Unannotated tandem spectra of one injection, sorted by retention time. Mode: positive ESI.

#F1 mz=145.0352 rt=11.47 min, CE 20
m/z height
62.9298 63
103.9560 70
121.9664 999
122.0195 67

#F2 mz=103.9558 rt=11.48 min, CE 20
m/z height
58.0659 999
58.9616 109
60.0451 87
60.0815 105
60.9583 260
62.9298 663
63.0111 67
77.0476 69
81.0149 230
81.9435 73
90.0200 138

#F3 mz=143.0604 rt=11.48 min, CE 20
m/z height
56.9430 111
59.9311 66
72.9378 199
90.9482 121
100.9574 52
102.0134 31
110.0000 28
113.9640 680
118.9676 999
119.9680 74
119.9879 45
120.0238 267
131.9743 282
137.9982 67

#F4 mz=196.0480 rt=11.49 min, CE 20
m/z height
57.0707 63
113.9640 999
131.9743 468
154.9902 129
172.9774 63

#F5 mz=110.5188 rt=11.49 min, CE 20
m/z height
77.9993 101
87.0046 999
88.0048 25
96.0098 179
97.0101 22

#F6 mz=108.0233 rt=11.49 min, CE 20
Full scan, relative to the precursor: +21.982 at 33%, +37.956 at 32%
m/z height
79.0548 92
84.0101 97
85.0074 999
94.0128 94

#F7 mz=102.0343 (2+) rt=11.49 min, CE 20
m/z height
56.9655 999
58.5054 101
59.0611 269
60.0453 32
67.5106 272
70.0133 147
74.0607 57
76.5159 206
79.0185 909
88.0237 727
90.5264 127
97.0289 68
99.5316 73
160.8011 31

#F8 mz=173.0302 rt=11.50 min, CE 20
m/z height
90.9037 68
122.0194 98
130.9666 48
131.9299 603
132.0037 102
148.9770 120
149.9404 999
150.0141 603
167.9509 58
173.0301 51

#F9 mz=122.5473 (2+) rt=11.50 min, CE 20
m/z height
56.7067 157
63.6291 158
79.0181 193
82.0143 235
82.9468 153
89.2613 170
100.0247 818
101.3262 171
118.0351 256
134.7806 202
147.0269 156
219.3757 999
219.3890 547

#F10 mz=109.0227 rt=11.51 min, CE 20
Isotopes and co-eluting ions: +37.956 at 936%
m/z height
54.9880 64
67.0549 137
81.0706 64
85.0074 200
86.0069 999
94.0126 141
95.0122 169
101.8650 58

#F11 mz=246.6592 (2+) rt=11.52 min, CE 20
m/z height
124.0871 827
149.0121 288
167.0227 83
185.1195 88
194.1244 999
203.1296 808
205.6326 227
212.1354 270
214.6373 158
222.6496 260
222.6632 115
222.8994 132
239.2369 159
240.9099 201

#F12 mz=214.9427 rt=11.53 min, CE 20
m/z height
57.0706 59
72.0814 31
95.0496 40
131.9299 34
141.0004 676
142.0042 29
149.9404 46
158.0270 999
159.0306 47

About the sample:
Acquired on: Thermo Q Exactive HF hybrid Orbitrap
Study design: Particulate metabolites were measured in surface seawater near the Hawaiian coast during a volcanic eruption. Stations differ in impact from lava-driven upwelling, with one station inside a phytoplankton bloom and another oligotrophic. The study asks how community metabolism differs between them.
Run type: pooled QC
Sample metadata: material: Phytoplankton
Project: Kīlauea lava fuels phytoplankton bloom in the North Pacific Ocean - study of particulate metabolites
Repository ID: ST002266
